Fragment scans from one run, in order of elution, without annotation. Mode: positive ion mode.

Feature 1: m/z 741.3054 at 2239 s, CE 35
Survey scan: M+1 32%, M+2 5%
726.0646:44 | 724.0873:100 | 707.6075:10 | 706.9861:8
682.4163:25 | 677.0699:19 | 662.1498:23 | 653.3602:6
632.0000:18 | 590.9547:33 | 552.4036:12 | 535.2825:8
508.3430:34 | 491.2848:15 | 490.3018:89 | 489.2938:56
453.2604:33 | 346.0844:13 | 345.2199:17 | 328.2140:14
218.1032:44 | 217.0684:91

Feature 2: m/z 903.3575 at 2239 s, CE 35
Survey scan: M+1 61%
893.4299:7 | 891.0812:11 | 885.9888:8 | 885.1113:41
877.4857:9 | 741.2320:27 | 734.8495:6 | 669.0401:8
651.0359:50 | 633.2271:13 | 615.4741:5 | 597.1949:8
507.1213:8 | 489.1318:100 | 471.0419:16 | 453.0065:37
435.1803:15 | 417.3063:13 | 344.7970:12 | 327.2094:13
309.1611:39 | 291.1403:14

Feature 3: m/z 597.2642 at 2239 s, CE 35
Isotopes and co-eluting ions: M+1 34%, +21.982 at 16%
588.0433:3 | 583.4684:3 | 579.3881:10 | 578.7120:5
577.4916:7 | 561.4932:4 | 217.0422:100

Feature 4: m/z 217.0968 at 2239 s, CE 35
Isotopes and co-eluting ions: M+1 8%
201.0622:4 | 189.0319:6 | 174.1174:26 | 173.0466:5
172.0403:29 | 170.9974:5 | 145.0154:100 | 144.0079:35

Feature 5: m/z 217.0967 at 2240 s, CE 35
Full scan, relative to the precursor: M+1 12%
201.0486:3 | 189.0951:5 | 174.1200:22 | 173.2211:4
172.0368:24 | 171.1768:4 | 145.0408:100 | 144.0358:29

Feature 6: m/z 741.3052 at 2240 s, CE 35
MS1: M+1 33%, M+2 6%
726.4245:35 | 724.2647:32 | 706.5169:27 | 698.4530:43
697.2875:20 | 682.4534:21 | 594.5275:33 | 579.8995:22
570.1247:23 | 533.3630:22 | 508.1920:20 | 490.1382:100
489.1142:78 | 472.4189:77 | 454.0463:22 | 453.3143:21
346.3459:32 | 345.2194:13 | 327.1971:38 | 309.1533:28
218.2534:55 | 216.9807:97

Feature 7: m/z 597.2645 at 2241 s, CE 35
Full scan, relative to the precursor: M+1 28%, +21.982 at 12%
579.4138:12 | 578.5888:10 | 560.3075:3 | 550.7786:4
537.1178:7 | 480.8774:3 | 435.3378:5 | 362.8234:3
330.2590:4 | 217.0681:100

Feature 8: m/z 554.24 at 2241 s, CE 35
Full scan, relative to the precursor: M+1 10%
545.2365:14 | 536.1903:53 | 518.9901:4 | 518.0493:5
509.7900:11 | 491.4702:4 | 481.5660:9 | 470.5106:9
465.4095:6 | 456.2850:7 | 452.2986:5 | 451.6634:9
426.2730:3 | 392.1943:3 | 342.1309:4 | 320.2324:15
218.1198:75 | 217.1029:100

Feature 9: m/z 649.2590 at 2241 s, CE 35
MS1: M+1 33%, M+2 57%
641.8720:7 | 634.4978:13 | 633.4295:100 | 632.5186:31
625.0602:14 | 614.6915:31 | 605.9421:21 | 579.6830:14
562.0117:15 | 506.5128:12 | 489.2286:77 | 471.3495:12
452.9789:8 | 435.1024:18 | 399.2955:11 | 383.7293:7
344.9338:9 | 327.1415:12 | 309.1645:46 | 291.2189:12
218.1149:13 | 217.1588:27

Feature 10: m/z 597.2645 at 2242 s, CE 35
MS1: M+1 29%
583.8354:10 | 579.0844:12 | 573.7559:3 | 561.4632:4
535.2697:3 | 507.5385:3 | 501.9266:5 | 452.2387:3
435.3338:5 | 393.1249:6 | 313.1857:3 | 217.1031:100

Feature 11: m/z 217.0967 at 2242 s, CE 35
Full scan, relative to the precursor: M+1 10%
189.0768:6 | 174.0890:24 | 173.1063:6 | 172.1175:31
171.0855:5 | 145.0230:100 | 144.1189:40

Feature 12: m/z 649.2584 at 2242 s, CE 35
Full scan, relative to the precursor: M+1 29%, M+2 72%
633.2921:100 | 632.2883:28 | 629.6732:13 | 615.2396:29
597.2673:7 | 579.7327:19 | 570.1959:13 | 567.3033:11
566.5447:11 | 530.3152:8 | 489.1813:99 | 488.3250:10
471.2514:20 | 453.2833:9 | 434.9410:16 | 337.3026:7
326.9061:10 | 308.9527:20 | 291.1721:8 | 219.2325:8
218.2527:10 | 217.0186:38

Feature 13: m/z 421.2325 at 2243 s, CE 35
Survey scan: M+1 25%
403.1870:10 | 373.2392:5 | 217.0510:100 | 143.9318:5

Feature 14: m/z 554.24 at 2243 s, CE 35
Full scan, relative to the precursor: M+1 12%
536.1685:64 | 518.3815:17 | 513.3763:4 | 510.3771:5
496.3963:5 | 470.4138:5 | 464.8124:12 | 440.3443:4
426.3768:7 | 392.2836:7 | 373.7966:4 | 319.0568:3
314.2925:6 | 307.3509:3 | 275.7680:4 | 218.0384:100
217.1118:96

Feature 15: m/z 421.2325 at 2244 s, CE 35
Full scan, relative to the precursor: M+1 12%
403.2058:7 | 217.0481:100 | 144.0893:6

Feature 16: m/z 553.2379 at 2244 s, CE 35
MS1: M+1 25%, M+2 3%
545.3771:5 | 536.2648:48 | 532.4012:5 | 518.3427:7
510.1536:3 | 508.1501:8 | 500.3679:3 | 494.4434:5
492.1287:7 | 479.8184:9 | 473.4500:7 | 392.2914:4
338.1503:6 | 217.9892:84 | 217.0807:100

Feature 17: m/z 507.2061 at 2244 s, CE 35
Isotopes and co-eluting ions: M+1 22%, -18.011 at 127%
498.4997:7 | 497.7659:13 | 495.5871:11 | 490.2364:6
489.0830:100 | 479.6529:7 | 471.1659:17 | 464.3635:6
463.4602:6 | 453.3994:3 | 452.7066:12 | 448.3054:3
424.2702:10 | 376.2239:4 | 345.3150:13 | 328.3641:5
327.2489:13 | 309.2455:5 | 291.0771:4 | 266.3097:4
217.9540:4 | 217.0869:36

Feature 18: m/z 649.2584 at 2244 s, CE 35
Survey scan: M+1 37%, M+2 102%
634.6004:5 | 633.1873:41 | 620.5262:6 | 615.3290:31
607.6219:13 | 596.3765:6 | 591.4681:29 | 513.2020:5
506.7896:14 | 488.9503:100 | 471.1763:14 | 452.9339:18
435.0638:15 | 428.1837:4 | 418.4839:16 | 411.2690:8
393.0859:9 | 345.1785:6 | 327.2510:14 | 309.1962:72
276.2124:10 | 219.1884:6

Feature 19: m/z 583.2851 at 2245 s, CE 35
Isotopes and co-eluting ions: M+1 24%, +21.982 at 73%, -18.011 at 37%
568.8942:7 | 567.3293:4 | 565.2181:11 | 500.1883:5
446.8940:3 | 431.4185:3 | 421.1374:3 | 412.2690:5
374.9091:6 | 349.2767:4 | 217.0961:100 | 173.0659:5

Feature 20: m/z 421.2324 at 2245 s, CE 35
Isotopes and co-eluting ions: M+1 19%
412.1597:6 | 403.3309:13 | 217.0520:100 | 144.0143:8

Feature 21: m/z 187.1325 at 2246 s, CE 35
168.9947:100 | 156.9442:100 | 151.0620:56 | 139.0269:11
126.9097:3 | 123.1042:6 | 80.8972:4 | 70.8828:3

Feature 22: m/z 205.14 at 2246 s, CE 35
188.1097:18 | 187.0447:85 | 177.0374:21 | 168.9883:100
163.0469:7 | 161.9772:3 | 160.9607:7 | 156.9183:31
151.0611:9 | 144.9565:14 | 144.0809:7 | 138.9810:14
137.9647:3 | 127.0393:24 | 125.9682:4 | 114.9775:28
113.9605:10 | 109.0174:4 | 96.8953:6

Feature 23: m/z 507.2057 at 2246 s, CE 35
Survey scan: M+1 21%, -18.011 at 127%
498.2392:14 | 490.3190:4 | 489.3084:100 | 488.5921:29
479.1436:3 | 474.9638:4 | 471.2491:38 | 462.9681:6
453.2143:10 | 444.4158:5 | 424.2290:8 | 409.0873:4
396.2060:3 | 394.3984:3 | 390.1396:5 | 371.2386:5
361.3396:5 | 345.0558:16 | 330.1415:4 | 327.2324:15
309.1478:10 | 217.1370:28

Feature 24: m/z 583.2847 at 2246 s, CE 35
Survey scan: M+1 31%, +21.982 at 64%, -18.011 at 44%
568.1148:8 | 565.5042:23 | 457.2106:4 | 421.2838:7
367.1684:3 | 217.0736:100

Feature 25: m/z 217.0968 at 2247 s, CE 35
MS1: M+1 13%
188.0269:4 | 173.0429:17 | 171.0206:19 | 144.0134:100

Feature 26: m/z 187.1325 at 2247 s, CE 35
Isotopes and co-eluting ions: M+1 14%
169.0044:100 | 156.9995:87 | 151.0383:50 | 139.0476:10
123.0656:5 | 106.9560:3 | 81.0357:4

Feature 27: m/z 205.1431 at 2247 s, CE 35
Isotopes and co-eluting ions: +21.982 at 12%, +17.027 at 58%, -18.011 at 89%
188.0793:41 | 186.9456:83 | 177.0473:8 | 173.1919:4
168.9172:100 | 163.1060:3 | 161.1530:5 | 159.0014:6
157.0401:22 | 155.9099:4 | 151.0707:4 | 148.9798:3
145.1034:23 | 139.1236:15 | 131.1067:4 | 127.0069:17
125.9441:4 | 114.9903:39 | 114.0019:11 | 109.0250:6
96.9491:8 | 96.1045:3

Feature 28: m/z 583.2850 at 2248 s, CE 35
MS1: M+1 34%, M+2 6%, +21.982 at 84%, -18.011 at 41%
565.2907:32 | 552.1541:5 | 547.2194:5 | 463.1409:7
421.2050:3 | 217.0750:100

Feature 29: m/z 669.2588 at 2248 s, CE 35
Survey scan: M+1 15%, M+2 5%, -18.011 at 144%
659.4384:43 | 651.5610:38 | 650.9041:100 | 639.3066:29
621.3150:24 | 610.0035:21 | 588.8463:39 | 585.1411:45
580.4977:17 | 549.4167:10 | 543.3409:21 | 507.9683:10
507.2286:26 | 504.0883:37 | 497.1465:26 | 489.3174:38
480.8743:19 | 435.2889:8 | 398.2220:7 | 359.4216:42
329.2162:25 | 217.0278:32

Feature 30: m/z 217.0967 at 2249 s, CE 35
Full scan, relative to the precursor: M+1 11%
188.0004:5 | 173.0716:18 | 171.1181:22 | 144.0049:100

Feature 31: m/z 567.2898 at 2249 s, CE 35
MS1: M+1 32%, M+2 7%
558.2682:4 | 555.3247:15 | 549.1550:42 | 542.7385:19
532.2924:9 | 530.7136:3 | 494.4003:7 | 485.1682:18
478.9926:4 | 477.9718:6 | 476.7134:13 | 452.3106:4
421.2284:4 | 405.2275:15 | 351.0686:3 | 332.8870:8
332.1276:5 | 315.3849:3 | 314.6940:4 | 218.0626:4
217.0580:100

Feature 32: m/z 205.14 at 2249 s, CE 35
196.0630:4 | 188.0485:12 | 186.9870:100 | 168.9988:52
162.8745:3 | 162.2113:4 | 159.0883:7 | 157.0115:4
150.9495:3 | 145.0640:20 | 139.1289:15 | 127.0635:17
123.0372:4 | 114.9411:21

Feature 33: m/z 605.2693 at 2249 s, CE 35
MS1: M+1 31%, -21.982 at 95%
595.8830:15 | 587.4311:32 | 586.6635:29 | 575.2836:6
568.9662:8 | 561.0745:6 | 552.4008:3 | 551.2276:7
547.3295:7 | 545.5722:3 | 532.1613:11 | 527.5950:6
472.3800:4 | 443.3867:8 | 414.1293:6 | 400.4783:5
397.4506:4 | 370.9160:3 | 352.0897:4 | 227.1120:3
217.1038:100

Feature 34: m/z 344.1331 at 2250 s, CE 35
326.1252:100 | 298.1755:91 | 280.0111:4 | 166.0601:25
120.0588:10

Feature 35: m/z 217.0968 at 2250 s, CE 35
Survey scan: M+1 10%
188.0073:4 | 173.0034:18 | 171.0353:19 | 143.9912:100

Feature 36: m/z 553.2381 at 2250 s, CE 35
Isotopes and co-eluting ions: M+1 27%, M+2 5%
535.3331:10 | 217.0590:100

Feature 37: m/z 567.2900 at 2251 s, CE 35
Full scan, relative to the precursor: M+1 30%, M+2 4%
558.5888:26 | 550.0869:9 | 549.2255:51 | 546.0876:7
531.2365:8 | 503.1531:9 | 502.0630:6 | 485.3986:21
477.4271:12 | 465.2284:6 | 451.9751:17 | 447.0844:10
416.4327:7 | 405.3094:9 | 387.0866:7 | 385.1520:6
366.0509:6 | 333.2554:6 | 314.9886:11 | 296.1469:6
244.0255:9 | 217.1000:100

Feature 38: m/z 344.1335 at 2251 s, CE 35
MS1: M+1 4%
326.0538:100 | 298.2153:80 | 280.1426:4 | 166.0898:18
120.0101:5

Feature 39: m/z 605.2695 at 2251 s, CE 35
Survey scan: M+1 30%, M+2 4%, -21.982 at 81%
596.3979:5 | 587.3633:29 | 586.5812:29 | 569.3472:6
560.7327:4 | 557.4630:5 | 552.4519:5 | 551.4315:6
547.3527:9 | 533.1099:4 | 524.7603:5 | 500.2446:4
485.5656:10 | 460.3936:3 | 443.3525:12 | 425.4157:8
424.4397:6 | 284.2680:4 | 274.1047:3 | 217.1366:100

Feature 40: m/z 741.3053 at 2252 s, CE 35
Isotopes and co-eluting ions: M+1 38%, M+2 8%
723.1451:37 | 705.1852:5 | 681.4749:6 | 620.9279:4
578.8181:3 | 563.0523:4 | 507.0895:9 | 489.0447:100
471.1786:24 | 453.1163:12 | 435.2541:4 | 345.2189:20
327.2289:18 | 309.1555:13 | 291.0196:9 | 217.0929:71

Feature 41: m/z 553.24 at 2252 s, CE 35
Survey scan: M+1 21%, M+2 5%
544.2769:6 | 535.3101:24 | 517.4461:9 | 490.8826:5
466.8860:3 | 391.4600:10 | 373.2962:4 | 300.1968:5
217.0980:100 | 196.0292:5

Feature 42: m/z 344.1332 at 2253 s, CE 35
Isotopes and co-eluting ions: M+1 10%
326.0302:100 | 298.0735:73 | 280.1548:3 | 165.9662:17
120.0473:10

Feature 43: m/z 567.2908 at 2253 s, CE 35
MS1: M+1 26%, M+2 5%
557.6266:13 | 554.6533:13 | 550.7172:13 | 549.7106:7
549.0876:80 | 535.9224:18 | 531.3646:14 | 521.8599:21
505.2348:6 | 481.0553:5 | 478.4984:15 | 476.0964:8
411.7224:10 | 363.3036:6 | 332.9849:10 | 332.0294:12
325.1867:6 | 314.6661:6 | 297.1884:5 | 263.3062:8
217.1315:100 | 171.1405:14

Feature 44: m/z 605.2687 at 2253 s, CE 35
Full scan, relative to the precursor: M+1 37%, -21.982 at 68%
596.3865:4 | 588.4540:4 | 587.3904:28 | 586.5746:17
560.1064:4 | 554.0559:5 | 551.3452:8 | 550.4255:6
547.3216:11 | 544.9293:4 | 443.2150:8 | 440.0813:4
401.0471:4 | 353.2216:7 | 217.1171:100

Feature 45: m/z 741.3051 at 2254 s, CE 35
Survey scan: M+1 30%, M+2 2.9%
724.2421:6 | 723.2949:33 | 722.5540:6 | 714.2732:4
705.0163:3 | 687.5038:3 | 621.0980:3 | 595.2417:9
579.0944:9 | 561.1313:4 | 507.0590:11 | 489.1890:100
471.0356:12 | 453.1916:22 | 435.2045:5 | 345.2036:13
327.1597:15 | 290.9102:4 | 217.1197:57

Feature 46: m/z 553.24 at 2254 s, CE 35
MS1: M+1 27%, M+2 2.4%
535.3213:20 | 523.3943:4 | 517.1802:6 | 488.9257:3
428.3899:7 | 427.3466:4 | 391.2852:4 | 386.2182:4
374.4554:5 | 368.3857:3 | 238.2289:4 | 217.0825:100
174.0981:3

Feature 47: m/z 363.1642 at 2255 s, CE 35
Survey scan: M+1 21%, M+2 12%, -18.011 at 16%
345.3361:43 | 344.3104:100 | 334.2594:9 | 327.2414:17
326.2330:8 | 317.3643:6 | 316.2173:14 | 308.9907:9
306.1749:9 | 301.2669:6 | 300.2779:15 | 299.2734:6
298.2609:15 | 280.2783:7 | 253.2411:18 | 252.1440:92
234.2801:8 | 218.9761:13 | 210.0590:18 | 206.0863:6
200.8918:17 | 182.9876:8

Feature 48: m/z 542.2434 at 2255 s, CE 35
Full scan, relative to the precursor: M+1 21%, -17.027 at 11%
533.3372:30 | 525.4298:16 | 524.2838:100 | 519.9974:16
507.0484:79 | 506.2285:56 | 499.0682:14 | 497.3688:14
489.3928:33 | 485.1431:7 | 483.2231:17 | 482.5392:9
470.3752:7 | 423.3976:7 | 416.4689:13 | 390.3704:15
380.1991:15 | 362.1667:11 | 350.3722:9 | 343.8639:14
325.9813:8 | 258.1865:11

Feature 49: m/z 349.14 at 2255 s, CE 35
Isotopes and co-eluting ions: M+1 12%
331.1862:100

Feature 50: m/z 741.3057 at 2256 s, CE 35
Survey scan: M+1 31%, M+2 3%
731.6260:6 | 730.4870:12 | 728.6017:12 | 722.9988:73
718.6996:3 | 709.8026:12 | 701.8230:11 | 697.0449:5
682.1057:9 | 651.3057:8 | 595.3217:22 | 579.1021:16
553.4785:4 | 489.7439:4 | 489.0851:100 | 476.6696:12
471.0114:9 | 453.2584:15 | 404.9215:8 | 345.1769:22
327.2461:13 | 217.0261:41

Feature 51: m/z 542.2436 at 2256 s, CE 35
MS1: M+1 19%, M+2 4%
533.3693:21 | 529.9841:14 | 525.1724:28 | 524.1909:90
507.1743:100 | 506.2401:46 | 497.2532:8 | 489.1155:83
482.2820:8 | 473.4661:14 | 470.4963:10 | 461.2906:8
444.8038:9 | 402.1599:20 | 376.1196:9 | 371.1277:14
347.3005:7 | 344.7447:14 | 326.2161:11 | 320.7269:10
218.9747:15 | 198.1103:11

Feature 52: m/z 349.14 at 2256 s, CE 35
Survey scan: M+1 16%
331.1746:100

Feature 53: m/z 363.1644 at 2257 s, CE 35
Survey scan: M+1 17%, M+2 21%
354.2384:23 | 345.2204:72 | 344.2725:83 | 327.2698:32
326.2758:15 | 316.2258:8 | 309.0534:20 | 306.2899:11
301.3399:8 | 300.2335:11 | 298.3537:11 | 291.0577:12
282.2825:9 | 253.2340:19 | 252.1817:100 | 234.1755:8
219.0346:27 | 211.1655:7 | 210.1729:16 | 204.9684:9
200.9842:29 | 182.9992:15

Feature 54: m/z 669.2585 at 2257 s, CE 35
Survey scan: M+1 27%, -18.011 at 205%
651.2319:51 | 650.2519:48 | 641.8766:17 | 633.3205:17
619.8904:10 | 615.4559:14 | 609.1489:28 | 603.7065:12
572.6819:10 | 554.4351:18 | 549.2982:11 | 507.5576:10
506.8328:16 | 457.3135:27 | 456.2830:100 | 453.2102:11
439.2293:13 | 438.3525:24 | 411.2426:10 | 393.0684:15
339.1147:8 | 213.1304:44

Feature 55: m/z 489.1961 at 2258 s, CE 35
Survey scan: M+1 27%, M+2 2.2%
471.1988:82 | 470.5212:15 | 453.2621:58 | 452.3888:6
435.2587:14 | 422.8142:3 | 417.3102:4 | 399.3551:4
345.1504:55 | 327.0852:100 | 309.1404:42 | 291.0360:21
263.0390:5 | 244.9862:5 | 217.0067:9 | 200.9100:14
183.0147:22 | 164.9132:9

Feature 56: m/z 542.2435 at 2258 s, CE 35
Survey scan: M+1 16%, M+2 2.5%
529.9948:5 | 524.1249:47 | 519.3216:3 | 507.5294:18
506.8759:100 | 488.8660:29 | 458.4879:6 | 434.0717:3
427.3640:4 | 420.5145:6 | 416.2556:4 | 402.4611:9
389.2146:7 | 384.1562:6 | 374.4168:4 | 361.8798:5
332.2381:4 | 331.0143:5

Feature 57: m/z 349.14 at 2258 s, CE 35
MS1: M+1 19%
331.1638:100

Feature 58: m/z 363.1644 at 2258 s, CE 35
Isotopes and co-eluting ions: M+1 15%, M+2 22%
354.0542:18 | 345.2952:89 | 344.3156:100 | 334.3991:12
327.2205:27 | 319.2139:7 | 316.2324:10 | 309.0942:19
306.2773:7 | 300.2758:25 | 299.2167:7 | 298.2789:17
291.0541:10 | 273.1567:18 | 253.1818:17 | 252.1706:74
235.1552:9 | 234.1636:8 | 219.0301:47 | 210.1801:16
201.0390:55 | 182.9953:27

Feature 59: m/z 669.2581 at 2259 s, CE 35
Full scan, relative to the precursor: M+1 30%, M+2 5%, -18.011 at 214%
657.2139:19 | 651.2233:37 | 650.5697:44 | 647.7775:13
642.5314:17 | 633.4468:10 | 614.8417:17 | 586.5826:7
580.5548:13 | 567.3007:7 | 553.6232:13 | 538.2977:10
525.2392:9 | 508.4136:8 | 507.2542:18 | 471.9741:9
457.1521:25 | 456.2803:100 | 438.2361:21 | 339.2925:7
311.1515:18 | 213.0209:33

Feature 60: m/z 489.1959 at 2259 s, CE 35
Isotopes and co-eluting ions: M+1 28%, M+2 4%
471.2414:73 | 470.5643:14 | 453.1872:55 | 440.7496:4
435.2040:13 | 417.0547:7 | 345.1695:64 | 327.0908:100
309.1236:32 | 291.1551:24 | 278.7958:4 | 263.0211:4
245.2081:4 | 217.1252:5 | 200.9364:3 | 183.0094:25
165.0741:5

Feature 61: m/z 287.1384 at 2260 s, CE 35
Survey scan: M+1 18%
269.1610:100

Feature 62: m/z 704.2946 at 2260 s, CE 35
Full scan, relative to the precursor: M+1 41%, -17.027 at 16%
693.4070:25 | 691.8546:10 | 690.6706:34 | 689.6458:15
686.5009:100 | 685.8782:43 | 672.8837:20 | 669.2680:16
668.4895:25 | 651.3173:56 | 650.4399:18 | 644.0649:13
632.9118:9 | 584.4286:6 | 578.4589:10 | 558.5698:6
542.6090:10 | 542.0045:11 | 524.5186:7 | 489.0984:23
471.2095:6 | 382.6611:9

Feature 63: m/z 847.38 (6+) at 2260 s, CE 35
1999.8014:100 | 1995.7113:5 | 1981.9098:11 | 1975.8615:8
1969.9568:11 | 1948.8245:6 | 980.4692:8 | 976.9045:9
973.4095:7 | 962.3977:6 | 956.5560:5 | 835.1363:26
834.1004:5 | 833.2053:13 | 832.2272:96 | 830.3263:10
829.2703:62 | 827.2690:19 | 826.2202:14 | 824.4266:9
818.1158:6 | 814.4011:7

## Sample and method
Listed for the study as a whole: food metagenome, blank sample
Instrument: LTQ-FT (Thermo Fisher Scientific)
Sample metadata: organism: food metagenome; food: Honey
Data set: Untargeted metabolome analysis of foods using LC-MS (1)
